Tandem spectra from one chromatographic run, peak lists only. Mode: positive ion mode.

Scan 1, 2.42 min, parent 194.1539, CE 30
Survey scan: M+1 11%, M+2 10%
strong (>30%): 194.1538
medium (5-30%): 135.0440
weak (<5%): 98.0598

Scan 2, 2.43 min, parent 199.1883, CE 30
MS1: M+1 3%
strong (>30%): 199.1886
weak (<5%): 74.0963 80.9478 83.0856

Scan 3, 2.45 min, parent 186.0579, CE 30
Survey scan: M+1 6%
strong (>30%): 186.0580
medium (5-30%): 106.0651
weak (<5%): 93.0574 168.0475

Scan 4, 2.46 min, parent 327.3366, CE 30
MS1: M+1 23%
strong (>30%): 95.6160 101.5359 115.3631 219.0243 303.1367

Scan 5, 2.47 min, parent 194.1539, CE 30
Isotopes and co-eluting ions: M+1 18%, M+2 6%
strong (>30%): 194.1539
medium (5-30%): 135.0440
weak (<5%): 98.0601

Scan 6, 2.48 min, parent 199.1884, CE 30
strong (>30%): 199.1886
weak (<5%): 74.0964 80.9479 82.9448 83.0853

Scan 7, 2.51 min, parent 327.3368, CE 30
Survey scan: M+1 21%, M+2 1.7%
strong (>30%): 80.9478 208.4293 219.0144
medium (5-30%): 70.9534 132.1901 138.3496

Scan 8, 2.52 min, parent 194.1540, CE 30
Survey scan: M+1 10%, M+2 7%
strong (>30%): 194.1539
medium (5-30%): 135.0440
weak (<5%): 98.0599

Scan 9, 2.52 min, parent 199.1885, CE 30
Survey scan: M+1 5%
strong (>30%): 199.1886
weak (<5%): 74.0962 80.9478 83.0855 100.0758

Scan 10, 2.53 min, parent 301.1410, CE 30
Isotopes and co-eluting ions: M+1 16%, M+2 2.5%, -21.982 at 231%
strong (>30%): 301.1414
weak (<5%): 213.6188

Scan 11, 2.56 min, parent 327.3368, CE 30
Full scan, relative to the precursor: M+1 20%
strong (>30%): 80.9479 219.0188
medium (5-30%): 71.0147 91.8837

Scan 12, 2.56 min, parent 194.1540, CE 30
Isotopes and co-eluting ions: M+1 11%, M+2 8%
strong (>30%): 194.1538
medium (5-30%): 135.0439
weak (<5%): 98.0598

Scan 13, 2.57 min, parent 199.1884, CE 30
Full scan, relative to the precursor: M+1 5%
strong (>30%): 199.1887
weak (<5%): 74.0965 80.9481 82.9449 100.0757

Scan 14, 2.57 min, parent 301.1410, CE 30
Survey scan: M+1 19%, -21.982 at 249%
strong (>30%): 301.1414
weak (<5%): 215.1145

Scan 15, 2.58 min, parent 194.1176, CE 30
strong (>30%): 135.0441 194.1201
medium (5-30%): 98.0601
weak (<5%): 104.0701

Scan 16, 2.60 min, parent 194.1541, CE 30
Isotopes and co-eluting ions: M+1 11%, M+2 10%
strong (>30%): 194.1539
medium (5-30%): 135.0440
weak (<5%): 84.0443 98.0602

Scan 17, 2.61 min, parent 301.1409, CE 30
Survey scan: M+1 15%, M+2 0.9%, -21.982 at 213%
strong (>30%): 301.1414
weak (<5%): 217.9299

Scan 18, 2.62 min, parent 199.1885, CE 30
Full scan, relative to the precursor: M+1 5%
strong (>30%): 199.1886
weak (<5%): 74.0965 80.9477 82.9450 100.0755

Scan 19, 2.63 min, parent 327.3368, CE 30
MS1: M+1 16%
strong (>30%): 80.9479 219.0189
medium (5-30%): 262.8584 307.8612

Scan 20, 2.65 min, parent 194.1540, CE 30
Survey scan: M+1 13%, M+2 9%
strong (>30%): 194.1538
medium (5-30%): 135.0440
weak (<5%): 84.0442 98.0599

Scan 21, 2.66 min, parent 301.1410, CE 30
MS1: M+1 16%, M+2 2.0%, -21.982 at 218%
strong (>30%): 301.1415
weak (<5%): 217.9315

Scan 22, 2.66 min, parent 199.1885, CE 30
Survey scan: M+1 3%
strong (>30%): 199.1887
weak (<5%): 74.0965 80.9480 82.9449 100.0757

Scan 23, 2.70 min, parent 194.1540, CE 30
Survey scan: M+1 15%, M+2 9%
strong (>30%): 194.1539
medium (5-30%): 135.0440
weak (<5%): 98.0603

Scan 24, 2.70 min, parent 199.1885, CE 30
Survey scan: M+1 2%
strong (>30%): 199.1886
weak (<5%): 74.0963 80.9479 82.9450 100.0758

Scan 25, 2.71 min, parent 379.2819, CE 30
strong (>30%): 379.2820
weak (<5%): 80.9480 192.0643 219.0198 333.8359 341.8211

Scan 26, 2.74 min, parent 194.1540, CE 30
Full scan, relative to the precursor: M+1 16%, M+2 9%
strong (>30%): 194.1539
medium (5-30%): 135.0440
weak (<5%): 84.0444 98.0599

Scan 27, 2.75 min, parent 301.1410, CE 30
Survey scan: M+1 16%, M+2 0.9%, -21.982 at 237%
strong (>30%): 301.1414
weak (<5%): 217.9384

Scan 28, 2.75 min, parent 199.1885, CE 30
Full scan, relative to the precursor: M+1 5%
strong (>30%): 199.1886
weak (<5%): 74.0966 80.9478 82.9450 100.0757

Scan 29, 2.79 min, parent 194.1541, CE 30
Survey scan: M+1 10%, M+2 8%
strong (>30%): 194.1539
medium (5-30%): 135.0441
weak (<5%): 98.0601

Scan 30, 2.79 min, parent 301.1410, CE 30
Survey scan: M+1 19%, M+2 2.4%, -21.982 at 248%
strong (>30%): 301.1414
weak (<5%): 214.7938

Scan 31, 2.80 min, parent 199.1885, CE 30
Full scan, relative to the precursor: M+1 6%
strong (>30%): 199.1886
weak (<5%): 74.0964 80.9478 82.9447 83.0855 100.0755

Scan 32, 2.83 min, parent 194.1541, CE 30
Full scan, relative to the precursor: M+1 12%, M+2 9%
strong (>30%): 194.1538
medium (5-30%): 135.0439
weak (<5%): 98.0602

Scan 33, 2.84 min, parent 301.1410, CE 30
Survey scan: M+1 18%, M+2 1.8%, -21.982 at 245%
strong (>30%): 301.1413
weak (<5%): 214.7956

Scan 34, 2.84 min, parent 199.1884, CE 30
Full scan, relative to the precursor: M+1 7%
strong (>30%): 199.1886
weak (<5%): 74.0965 80.9478 82.9449 100.0754

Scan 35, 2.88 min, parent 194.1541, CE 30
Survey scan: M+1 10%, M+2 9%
strong (>30%): 194.1539
medium (5-30%): 135.0441
weak (<5%): 84.0443 98.0601

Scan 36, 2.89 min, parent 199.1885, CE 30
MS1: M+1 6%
strong (>30%): 199.1887
weak (<5%): 74.0963 80.9479 82.9451 100.0755

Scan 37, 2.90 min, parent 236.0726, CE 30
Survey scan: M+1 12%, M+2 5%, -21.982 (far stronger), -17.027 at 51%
strong (>30%): 104.0707 219.0489
medium (5-30%): 133.1044 141.0007 171.1200
weak (<5%): 82.9450 96.8589 115.1319 135.0832 236.0707

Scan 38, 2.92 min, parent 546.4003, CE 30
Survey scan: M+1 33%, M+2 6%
strong (>30%): 214.2258 381.2986
medium (5-30%): 119.9066 159.0650 221.2599 282.9896 431.7259

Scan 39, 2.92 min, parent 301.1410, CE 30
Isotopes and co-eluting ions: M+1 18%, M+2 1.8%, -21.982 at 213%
strong (>30%): 301.1412
weak (<5%): 216.9053

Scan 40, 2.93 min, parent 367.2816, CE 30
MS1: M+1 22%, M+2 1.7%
strong (>30%): 367.2816
weak (<5%): 88.1121

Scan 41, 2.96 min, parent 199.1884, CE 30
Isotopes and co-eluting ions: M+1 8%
strong (>30%): 199.1886
weak (<5%): 74.0964 80.9480 100.0757

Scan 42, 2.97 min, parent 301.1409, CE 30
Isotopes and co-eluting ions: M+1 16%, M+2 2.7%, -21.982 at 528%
strong (>30%): 301.1415

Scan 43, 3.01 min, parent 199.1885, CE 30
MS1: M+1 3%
strong (>30%): 199.1886
weak (<5%): 74.0965 80.9479 82.9447 100.0756

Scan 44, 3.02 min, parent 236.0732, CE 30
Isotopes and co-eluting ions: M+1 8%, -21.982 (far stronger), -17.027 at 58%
strong (>30%): 104.0706 219.0479
medium (5-30%): 133.1043 135.0841 171.1202
weak (<5%): 95.0485 121.8618 141.0006

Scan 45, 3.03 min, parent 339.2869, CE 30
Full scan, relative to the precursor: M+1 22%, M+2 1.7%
strong (>30%): 339.2868
weak (<5%): 80.9477 82.9450 129.8850 146.9387 184.8950 220.2174

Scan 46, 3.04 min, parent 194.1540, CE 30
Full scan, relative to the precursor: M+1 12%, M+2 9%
strong (>30%): 194.1538
medium (5-30%): 135.0440
weak (<5%): 98.0599

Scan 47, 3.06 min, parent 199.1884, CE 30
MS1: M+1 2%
strong (>30%): 199.1886
weak (<5%): 74.0964 80.9478 82.9448 100.0756

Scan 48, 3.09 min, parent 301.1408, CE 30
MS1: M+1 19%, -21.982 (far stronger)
strong (>30%): 301.1419
weak (<5%): 284.2941

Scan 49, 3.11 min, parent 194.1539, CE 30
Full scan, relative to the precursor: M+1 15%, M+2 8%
strong (>30%): 194.1538
weak (<5%): 98.0598 104.0706 129.0724 135.0438

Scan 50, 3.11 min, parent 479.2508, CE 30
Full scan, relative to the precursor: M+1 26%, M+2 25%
strong (>30%): 80.9479
medium (5-30%): 421.2918
weak (<5%): 88.1122

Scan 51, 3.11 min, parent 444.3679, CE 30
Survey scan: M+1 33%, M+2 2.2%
strong (>30%): 81.0168 92.9444 95.9041 114.9753 142.8835 209.2406 219.0347 280.0350

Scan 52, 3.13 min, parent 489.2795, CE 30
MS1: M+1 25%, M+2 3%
strong (>30%): 421.2919
medium (5-30%): 90.9766
weak (<5%): 123.1163 416.3515 421.3408 421.3573

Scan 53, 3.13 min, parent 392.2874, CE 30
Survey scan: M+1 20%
strong (>30%): 149.0233 150.0266
medium (5-30%): 71.0856 167.0338 168.0373
weak (<5%): 72.0890

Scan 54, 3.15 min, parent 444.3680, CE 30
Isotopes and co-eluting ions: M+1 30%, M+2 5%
strong (>30%): 214.7868
medium (5-30%): 149.8426 268.8004 279.2085 311.6907 388.3292

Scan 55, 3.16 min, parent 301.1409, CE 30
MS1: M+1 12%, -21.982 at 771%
strong (>30%): 301.1411

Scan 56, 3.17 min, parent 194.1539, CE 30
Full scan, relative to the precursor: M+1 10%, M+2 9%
strong (>30%): 194.1538
weak (<5%): 98.0601 104.0704 135.0439

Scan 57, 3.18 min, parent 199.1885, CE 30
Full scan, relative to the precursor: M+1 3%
strong (>30%): 199.1886
weak (<5%): 74.0965 80.9479 82.9447 100.0756

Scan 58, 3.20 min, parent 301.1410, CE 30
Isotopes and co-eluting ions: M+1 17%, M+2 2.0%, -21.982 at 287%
strong (>30%): 301.1412
weak (<5%): 220.2038

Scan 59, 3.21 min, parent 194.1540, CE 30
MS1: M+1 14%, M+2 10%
strong (>30%): 194.1538
weak (<5%): 98.0602 135.0441

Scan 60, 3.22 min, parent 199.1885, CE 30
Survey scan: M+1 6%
strong (>30%): 199.1886
weak (<5%): 74.0964 80.9478 82.9448 100.0754

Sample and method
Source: Homo sapiens
Instrument: Thermo Q Exactive HF hybrid Orbitrap
Sample: treatment: fatty acid supplementation; method: reversed phase C18, positive mode; time: 12 days; genotype: wild type; mass range: lowmz; material: iPSC-derived cardiomyocytes
Study: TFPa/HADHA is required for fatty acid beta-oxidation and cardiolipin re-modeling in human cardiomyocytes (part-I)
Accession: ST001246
